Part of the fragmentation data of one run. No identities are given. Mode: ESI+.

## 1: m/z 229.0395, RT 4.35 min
56.9669 : 62 / 70.0698 : 7 / 79.9854 : 8 / 81.9976 : 100 / 85.0310 : 11 / 86.9598 : 18 / 93.9980 : 19 / 98.9616 : 15 / 100.9370 : 7 / 102.9519 : 11 / 103.9253 : 42 / 112.0110 : 8 / 118.9497 : 8 / 142.0050 : 30

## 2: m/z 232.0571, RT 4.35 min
56.0520 : 34 / 56.9637 : 27 / 61.0130 : 92 / 81.9989 : 27 / 82.9971 : 100 / 85.0297 : 79 / 104.0514 : 54 / 111.0063 : 49 / 112.0318 : 34 / 113.0082 : 34 / 126.0449 : 41 / 138.0439 : 34 / 139.0297 : 74 / 156.0188 : 59

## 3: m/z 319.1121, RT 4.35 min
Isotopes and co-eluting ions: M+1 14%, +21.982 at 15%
56.9648 : 22 / 81.9951 : 10 / 86.1009 : 5 / 102.9534 : 29 / 103.9282 : 6 / 109.9914 : 5 / 118.9497 : 6 / 142.0067 : 14 / 144.0201 : 5 / 170.0536 : 6 / 188.0098 : 100 / 206.0188 : 10

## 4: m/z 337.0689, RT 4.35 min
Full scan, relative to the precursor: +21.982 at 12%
56.9659 : 14 / 81.9976 : 18 / 102.9548 : 15 / 109.9943 : 7 / 112.0095 : 7 / 115.9857 : 5 / 142.0017 : 11 / 144.0184 : 7 / 188.0117 : 100 / 206.0209 : 11

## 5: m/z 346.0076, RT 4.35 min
56.9669 : 9 / 81.9976 : 13 / 98.9854 : 19 / 102.9562 : 6 / 104.0586 : 6 / 141.9933 : 6 / 144.0201 : 6 / 150.0610 : 6 / 154.9429 : 6 / 172.9468 : 6 / 188.0136 : 53 / 214.9632 : 100 / 269.9703 : 16 / 346.0031 : 26

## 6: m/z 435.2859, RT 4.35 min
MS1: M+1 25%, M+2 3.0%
85.0297 : 9 / 159.0687 : 7 / 218.1481 : 100

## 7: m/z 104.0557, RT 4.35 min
44.0512 : 38 / 45.0360 : 35 / 58.0679 : 71 / 59.0746 : 8 / 60.0835 : 100

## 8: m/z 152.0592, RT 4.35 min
46.9757 : 8 / 56.0510 : 77 / 58.0658 : 20 / 60.0824 : 25 / 61.0108 : 10 / 63.0083 : 100 / 74.0238 : 6 / 89.0242 : 8

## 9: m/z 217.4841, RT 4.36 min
85.0310 : 100

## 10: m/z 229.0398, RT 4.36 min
56.9648 : 41 / 71.9515 : 6 / 79.9816 : 11 / 81.9976 : 100 / 85.0297 : 53 / 86.9598 : 11 / 93.9994 : 35 / 98.9602 : 8 / 100.9398 : 10 / 102.9548 : 17 / 103.9253 : 42 / 112.0080 : 9 / 118.9512 : 12 / 142.0034 : 20

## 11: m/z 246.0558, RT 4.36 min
56.9659 : 100 / 71.9503 : 40 / 79.9791 : 40 / 81.9989 : 100 / 83.9769 : 40 / 93.9967 : 80 / 98.9588 : 40 / 103.0090 : 60 / 103.9239 : 60 / 105.1121 : 80 / 112.0124 : 40 / 118.9528 : 60 / 142.0050 : 40 / 186.9687 : 40

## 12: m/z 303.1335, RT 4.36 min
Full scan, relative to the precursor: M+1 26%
56.0499 : 25 / 56.9659 : 25 / 61.0108 : 38 / 86.0970 : 25 / 98.9756 : 25 / 104.0600 : 25 / 110.0695 : 25 / 130.0603 : 25 / 154.0712 : 25 / 156.0188 : 25 / 172.0350 : 100 / 186.0264 : 38 / 204.0387 : 50 / 243.0507 : 38

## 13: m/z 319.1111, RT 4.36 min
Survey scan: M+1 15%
56.9648 : 25 / 81.9989 : 16 / 83.9781 : 4 / 102.9548 : 19 / 103.9253 : 6 / 109.9928 : 6 / 112.0124 : 4 / 118.9497 : 6 / 142.0067 : 21 / 144.0184 : 6 / 170.0518 : 7 / 179.0300 : 8 / 188.0098 : 100 / 206.0188 : 4

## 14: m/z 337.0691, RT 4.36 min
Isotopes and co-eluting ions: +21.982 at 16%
56.9648 : 9 / 81.9976 : 13 / 102.9534 : 14 / 103.9253 : 5 / 109.9928 : 4 / 118.9497 : 4 / 142.0017 : 14 / 188.0117 : 100 / 206.0209 : 11 / 337.0688 : 4

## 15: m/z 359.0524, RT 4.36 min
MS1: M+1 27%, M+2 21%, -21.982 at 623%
51.0461 : 10 / 102.9519 : 15 / 112.0065 : 10 / 118.9497 : 10 / 119.9604 : 10 / 165.9859 : 10 / 181.9641 : 10 / 188.0155 : 100 / 189.0460 : 10 / 206.0269 : 10 / 209.9956 : 20 / 214.9612 : 10 / 257.9767 : 20 / 301.1575 : 20

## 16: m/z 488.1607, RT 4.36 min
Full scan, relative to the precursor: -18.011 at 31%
81.0839 : 11 / 90.9908 : 11 / 150.0645 : 11 / 167.0286 : 11 / 188.0098 : 11 / 192.8815 : 11 / 323.0827 : 22 / 337.0739 : 44 / 339.0714 : 100 / 346.0161 : 33 / 348.0556 : 55 / 357.0403 : 33 / 359.0534 : 44 / 375.0839 : 22

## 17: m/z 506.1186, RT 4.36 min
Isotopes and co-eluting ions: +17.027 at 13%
75.9858 : 1 / 102.0314 : 2 / 116.9411 : 1 / 338.2283 : 2 / 346.0004 : 2 / 356.0558 : 2 / 357.0377 : 3 / 375.0540 : 2 / 393.0316 : 2 / 448.0275 : 2 / 465.0406 : 2 / 484.0916 : 2 / 488.1538 : 7 / 506.1174 : 100

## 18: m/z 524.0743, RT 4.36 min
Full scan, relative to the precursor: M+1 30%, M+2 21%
315.8785 : 2 / 357.0430 : 2 / 375.0240 : 2 / 393.0232 : 3 / 464.0320 : 2 / 492.0959 : 2 / 506.1237 : 30 / 524.0741 : 100

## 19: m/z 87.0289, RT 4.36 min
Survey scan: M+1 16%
41.0449 : 33 / 42.0121 : 29 / 43.0376 : 29 / 43.9449 : 29 / 44.0503 : 33 / 44.9813 : 67 / 46.9844 : 33 / 48.0763 : 29 / 51.9852 : 29 / 53.0413 : 29 / 56.0479 : 33 / 57.0529 : 67 / 70.9975 : 100 / 72.0076 : 100

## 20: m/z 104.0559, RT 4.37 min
44.0512 : 33 / 45.0351 : 30 / 58.0669 : 71 / 59.0747 : 8 / 60.0824 : 100

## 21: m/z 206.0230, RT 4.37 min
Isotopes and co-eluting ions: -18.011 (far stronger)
44.0484 : 7 / 45.0341 : 5 / 58.0669 : 100 / 59.0725 : 7 / 60.0824 : 89 / 82.9984 : 43 / 104.1074 : 13 / 111.0049 : 19 / 118.0655 : 9 / 119.0724 : 12 / 124.0319 : 9 / 143.0739 : 5 / 145.0864 : 5 / 147.0652 : 11

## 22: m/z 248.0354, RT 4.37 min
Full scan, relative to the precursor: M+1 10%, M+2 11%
56.9648 : 57 / 81.9990 : 100 / 93.9968 : 22 / 98.9771 : 37 / 100.9385 : 9 / 102.9534 : 17 / 103.9268 : 29 / 109.9944 : 21 / 111.0078 : 7 / 112.0125 : 8 / 115.9873 : 7 / 118.9513 : 17 / 142.0035 : 45 / 188.0080 : 21

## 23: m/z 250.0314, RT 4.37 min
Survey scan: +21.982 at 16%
56.9680 : 80 / 71.9528 : 60 / 72.9636 : 40 / 81.9977 : 80 / 83.9975 : 40 / 98.9785 : 100 / 100.9357 : 40 / 101.0628 : 40 / 102.9349 : 40 / 103.9268 : 40 / 105.9293 : 40 / 112.0081 : 60 / 142.0035 : 60 / 143.9983 : 60

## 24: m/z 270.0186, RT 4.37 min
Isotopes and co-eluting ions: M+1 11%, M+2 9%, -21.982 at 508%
56.9659 : 84 / 81.9977 : 99 / 93.9981 : 11 / 102.9549 : 51 / 103.9283 : 19 / 104.1103 : 100 / 109.9929 : 18 / 112.0110 : 21 / 115.9873 : 20 / 118.9498 : 28 / 119.9220 : 10 / 142.0035 : 54 / 144.0186 : 16 / 188.0099 : 94

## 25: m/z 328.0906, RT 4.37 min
56.9680 : 11 / 61.0108 : 8 / 82.0002 : 8 / 86.0971 : 11 / 98.9813 : 8 / 102.9534 : 8 / 104.0572 : 17 / 112.0096 : 8 / 118.9529 : 8 / 133.0375 : 8 / 150.0577 : 11 / 188.0118 : 85 / 196.9510 : 11 / 214.9613 : 100

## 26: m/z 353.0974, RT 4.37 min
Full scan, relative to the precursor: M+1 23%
56.9691 : 10 / 67.9857 : 7 / 81.9990 : 7 / 102.9534 : 14 / 119.9220 : 7 / 142.0051 : 10 / 147.0158 : 12 / 186.0303 : 14 / 188.0118 : 95 / 198.9797 : 24 / 204.0369 : 100 / 214.9634 : 10 / 222.0492 : 10 / 312.0762 : 15

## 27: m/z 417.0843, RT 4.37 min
70.0710 : 25 / 90.9735 : 25 / 132.0910 : 25 / 134.1714 : 25 / 159.8852 : 25 / 175.9409 : 25 / 188.0099 : 75 / 198.9837 : 50 / 204.0409 : 50 / 206.0231 : 50 / 268.0275 : 50 / 286.0388 : 75 / 303.9886 : 100 / 359.0564 : 75

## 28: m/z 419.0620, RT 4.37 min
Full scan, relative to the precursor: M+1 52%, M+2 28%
57.0688 : 12 / 71.0852 : 12 / 74.9651 : 12 / 104.0529 : 24 / 260.9651 : 24 / 270.0676 : 24 / 288.0293 : 24 / 338.0813 : 24 / 357.0619 : 24 / 359.0484 : 100 / 375.0679 : 24 / 383.1510 : 24 / 401.1082 : 75 / 417.0795 : 47

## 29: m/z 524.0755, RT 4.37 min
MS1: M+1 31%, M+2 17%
49.0223 : 2 / 146.9068 : 2 / 172.0351 : 2 / 194.9699 : 2 / 221.7980 : 2 / 222.0597 : 2 / 223.7656 : 2 / 237.0738 : 2 / 273.0597 : 2 / 375.0951 : 3 / 487.9710 : 3 / 506.1146 : 28 / 522.4575 : 3 / 524.0713 : 100

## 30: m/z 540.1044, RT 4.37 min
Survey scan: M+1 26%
99.0232 : 4 / 112.8515 : 4 / 147.0703 : 4 / 221.9948 : 4 / 226.1327 : 4 / 230.0188 : 4 / 375.0842 : 8 / 381.0961 : 8 / 420.0554 : 8 / 454.9497 : 8 / 489.8635 : 8 / 506.1241 : 8 / 524.0777 : 45 / 540.1111 : 100

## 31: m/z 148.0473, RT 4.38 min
44.0521 : 4 / 44.9823 : 4 / 46.9960 : 24 / 56.0531 : 4 / 60.0846 : 4 / 74.0081 : 100 / 84.0465 : 4 / 88.0260 : 13 / 89.0469 : 4 / 102.0031 : 4 / 120.0174 : 7

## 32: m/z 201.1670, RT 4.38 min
55.0570 : 5 / 72.0506 : 7 / 74.0069 : 7 / 83.0497 : 23 / 98.9771 : 100 / 100.0791 : 56 / 111.0093 : 5 / 116.9929 : 5 / 118.0640 : 9 / 119.0709 : 12 / 120.0806 : 9 / 128.9633 : 5 / 142.0973 : 7 / 155.0497 : 25

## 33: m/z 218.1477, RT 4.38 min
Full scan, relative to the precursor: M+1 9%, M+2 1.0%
85.0311 : 100

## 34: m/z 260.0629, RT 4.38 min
85.0311 : 100 / 98.9771 : 74 / 144.1046 : 7

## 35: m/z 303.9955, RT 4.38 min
56.9648 : 14 / 86.0958 : 14 / 98.9771 : 100 / 104.0529 : 14 / 111.1174 : 14 / 154.9325 : 28 / 156.9560 : 21 / 171.0430 : 14 / 173.0319 : 21 / 179.0358 : 14 / 188.0118 : 14 / 202.9443 : 36 / 244.0554 : 14 / 286.0650 : 21

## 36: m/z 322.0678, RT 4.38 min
60.9077 : 33 / 61.0108 : 33 / 67.0169 : 33 / 102.9563 : 67 / 104.1132 : 67 / 105.1122 : 67 / 147.0209 : 67 / 172.0296 : 67 / 188.0061 : 67 / 191.0183 : 67 / 202.9423 : 67 / 204.0550 : 100 / 214.9552 : 67 / 240.0019 : 67

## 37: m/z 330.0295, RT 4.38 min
56.9659 : 6 / 66.0209 : 6 / 86.0984 : 12 / 98.9757 : 12 / 156.9296 : 12 / 170.0574 : 12 / 182.9894 : 12 / 188.0138 : 100 / 198.9857 : 30 / 204.0369 : 12 / 216.9999 : 12 / 270.0190 : 12 / 270.9968 : 12 / 330.0288 : 18

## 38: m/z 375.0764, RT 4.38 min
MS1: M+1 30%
41.9338 : 20 / 80.1150 : 20 / 98.0717 : 20 / 98.9715 : 20 / 140.9153 : 20 / 142.9412 : 20 / 156.9718 : 20 / 179.0621 : 20 / 188.0138 : 40 / 245.9912 : 40 / 256.9779 : 100 / 271.9647 : 40 / 274.9860 : 60 / 375.0733 : 100

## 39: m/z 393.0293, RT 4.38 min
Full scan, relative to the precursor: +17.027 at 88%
41.0395 : 33 / 45.0379 : 33 / 71.0674 : 33 / 104.0558 : 67 / 132.1103 : 33 / 146.8914 : 33 / 204.0449 : 100 / 243.0531 : 67 / 244.0641 : 67 / 271.0084 : 67 / 292.0046 : 67 / 328.0378 : 67 / 335.1470 : 67 / 376.2610 : 67

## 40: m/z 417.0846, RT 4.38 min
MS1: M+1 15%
70.0686 : 3 / 214.9655 : 7 / 268.0321 : 7 / 270.0606 : 10 / 280.0829 : 7 / 286.0483 : 13 / 296.9533 : 7 / 303.9935 : 13 / 341.0802 : 7 / 357.1230 : 7 / 359.0484 : 7 / 369.0743 : 7 / 399.1404 : 7 / 417.0795 : 100

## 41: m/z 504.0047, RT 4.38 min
96.0283 : 10 / 112.8739 : 10 / 113.0591 : 10 / 148.1255 : 10 / 150.0612 : 10 / 169.0601 : 10 / 346.0085 : 100 / 355.0412 : 29 / 356.0508 : 19 / 364.0588 : 19 / 384.0098 : 19 / 417.0881 : 29 / 451.5538 : 19 / 504.0080 : 39

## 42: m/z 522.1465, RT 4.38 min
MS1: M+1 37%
82.8948 : 5 / 112.0691 : 5 / 116.0675 : 5 / 132.1071 : 5 / 144.9037 : 5 / 164.9068 : 5 / 167.0397 : 5 / 211.1561 : 5 / 213.1253 : 5 / 224.0263 : 5 / 230.0721 : 5 / 402.1136 : 10 / 504.1847 : 10 / 522.1523 : 100

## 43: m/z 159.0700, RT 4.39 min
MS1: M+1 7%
54.9861 : 22 / 56.9648 : 5 / 71.9539 : 20 / 98.9798 : 100 / 115.0567 : 7 / 117.0628 : 17 / 130.0700 : 10 / 132.0860 : 14 / 142.0737 : 7

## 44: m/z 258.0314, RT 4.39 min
98.9784 : 100

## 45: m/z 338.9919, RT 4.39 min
98.9770 : 32 / 214.9633 : 4 / 256.9733 : 100 / 274.9812 : 6

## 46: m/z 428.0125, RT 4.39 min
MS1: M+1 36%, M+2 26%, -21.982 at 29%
82.9433 : 12 / 95.9387 : 24 / 97.0639 : 12 / 98.9784 : 24 / 150.0679 : 24 / 188.0156 : 24 / 214.9633 : 24 / 256.9688 : 100 / 270.0166 : 49 / 286.0434 : 24 / 296.9507 : 24 / 328.0555 : 24 / 346.0031 : 89 / 428.0134 : 36

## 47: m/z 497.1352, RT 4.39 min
43.9486 : 12 / 47.9030 : 12 / 60.0323 : 12 / 256.9688 : 100 / 303.9958 : 24 / 338.9731 : 49 / 346.0110 : 49 / 375.0160 : 24 / 393.0372 : 24 / 394.9565 : 24 / 414.9667 : 74 / 419.0505 : 24 / 435.0287 : 24 / 437.0388 : 37

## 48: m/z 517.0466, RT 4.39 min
51.9983 : 20 / 125.9250 : 20 / 158.9890 : 20 / 176.2261 : 20 / 224.8368 : 20 / 228.1786 : 20 / 256.9665 : 40 / 257.9903 : 20 / 269.9912 : 20 / 414.9609 : 40 / 415.9693 : 40 / 435.0228 : 40 / 499.0853 : 40 / 517.0521 : 100

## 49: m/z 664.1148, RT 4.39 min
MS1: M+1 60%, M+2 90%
108.1041 : 18 / 112.1241 : 18 / 136.0630 : 18 / 147.9168 : 9 / 148.1785 : 9 / 150.0645 : 18 / 155.1862 : 9 / 329.2402 : 18 / 428.0570 : 35 / 524.0871 : 44 / 542.1050 : 26 / 559.9851 : 18 / 634.1657 : 18 / 664.1194 : 100

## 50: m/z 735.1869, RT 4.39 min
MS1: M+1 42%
163.0657 : 12 / 194.0270 : 12 / 198.9420 : 6 / 199.8449 : 6 / 204.7963 : 6 / 209.1188 : 6 / 215.8647 : 12 / 221.0534 : 6 / 223.2297 : 6 / 232.2064 : 12 / 332.8250 : 12 / 664.1085 : 12 / 675.0508 : 18 / 735.1830 : 100

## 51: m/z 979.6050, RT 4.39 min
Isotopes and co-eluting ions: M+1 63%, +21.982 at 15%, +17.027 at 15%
164.1496 : 3 / 166.8108 : 6 / 195.8676 : 3 / 197.8315 : 3 / 202.2341 : 3 / 202.8801 : 3 / 207.0065 : 3 / 439.9759 : 6 / 735.1830 : 6 / 831.2623 : 6 / 839.5773 : 6 / 937.2244 : 6 / 949.7039 : 6 / 979.6116 : 100

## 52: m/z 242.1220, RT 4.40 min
98.9784 : 100 / 99.9806 : 16 / 124.0898 : 16 / 141.0454 : 5

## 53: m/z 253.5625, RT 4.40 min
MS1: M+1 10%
56.9637 : 67 / 58.0444 : 33 / 81.9951 : 33 / 86.0970 : 67 / 89.0402 : 33 / 95.0186 : 33 / 96.0792 : 33 / 98.9770 : 100 / 102.9534 : 33 / 104.0543 : 100 / 124.0913 : 67 / 165.0006 : 67 / 188.0137 : 67 / 206.0189 : 67

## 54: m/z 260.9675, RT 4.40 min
54.9840 : 7 / 87.1028 : 7 / 98.9784 : 100 / 99.9806 : 45 / 101.0119 : 7 / 102.9691 : 36 / 116.9169 : 7 / 141.0454 : 15 / 170.0573 : 7 / 256.9710 : 7

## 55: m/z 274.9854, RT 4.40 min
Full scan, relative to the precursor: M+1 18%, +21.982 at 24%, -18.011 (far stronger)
44.0521 : 8 / 48.0052 : 8 / 58.0326 : 8 / 60.9592 : 16 / 80.9840 : 8 / 82.0015 : 8 / 84.0039 : 8 / 86.1023 : 16 / 98.9784 : 100 / 99.9806 : 8 / 102.9705 : 39 / 143.0705 : 16 / 174.0427 : 16 / 214.9592 : 16

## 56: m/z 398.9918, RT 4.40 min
98.9798 : 15 / 208.0390 : 7 / 227.0761 : 7 / 256.9733 : 100 / 270.0420 : 7 / 274.9789 : 11 / 286.0458 : 18 / 341.1008 : 11 / 358.0609 : 7

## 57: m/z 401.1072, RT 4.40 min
86.0983 : 20 / 108.8667 : 20 / 126.9585 : 20 / 129.0382 : 20 / 186.9688 : 20 / 210.0180 : 20 / 214.9571 : 20 / 235.9541 : 40 / 240.9912 : 20 / 256.9800 : 60 / 270.0651 : 40 / 341.0982 : 100 / 376.1136 : 40 / 401.1080 : 100

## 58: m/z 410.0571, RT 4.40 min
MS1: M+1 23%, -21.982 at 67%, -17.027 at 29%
132.1038 : 5 / 214.9612 : 19 / 237.9986 : 5 / 252.0677 : 6 / 328.0478 : 100 / 346.0606 : 8 / 369.1092 : 5 / 410.0544 : 5

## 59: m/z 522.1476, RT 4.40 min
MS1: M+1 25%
70.0651 : 8 / 132.1086 : 15 / 149.0299 : 15 / 181.0515 : 8 / 211.9921 : 8 / 214.9612 : 15 / 297.2826 : 8 / 314.3045 : 8 / 328.0529 : 31 / 338.9913 : 8 / 367.9976 : 8 / 369.0957 : 15 / 375.0132 : 15 / 522.1520 : 100

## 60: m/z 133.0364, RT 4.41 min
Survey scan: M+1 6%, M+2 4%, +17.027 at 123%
40.0284 : 10 / 41.0403 : 52 / 42.0430 : 36 / 44.0521 : 100 / 45.0539 : 36 / 46.9969 : 17 / 57.0592 : 14 / 58.0668 : 17 / 61.0130 : 53 / 70.0756 : 86 / 70.9951 : 14 / 72.0040 : 21 / 86.0996 : 14 / 87.1053 : 86

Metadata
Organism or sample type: Homo sapiens
MS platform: ABI Sciex 6600 TripleTOF
Preparation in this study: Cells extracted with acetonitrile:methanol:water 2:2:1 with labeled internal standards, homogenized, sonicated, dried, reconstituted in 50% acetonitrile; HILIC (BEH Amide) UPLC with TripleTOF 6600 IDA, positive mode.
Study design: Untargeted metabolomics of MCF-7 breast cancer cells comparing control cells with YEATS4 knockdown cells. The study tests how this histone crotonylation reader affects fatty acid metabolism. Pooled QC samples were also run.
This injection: strain: MCF-7; genotype: YEATS8 knockdown; material: breast cancer cells; sample source: MCF-7 cell
Study: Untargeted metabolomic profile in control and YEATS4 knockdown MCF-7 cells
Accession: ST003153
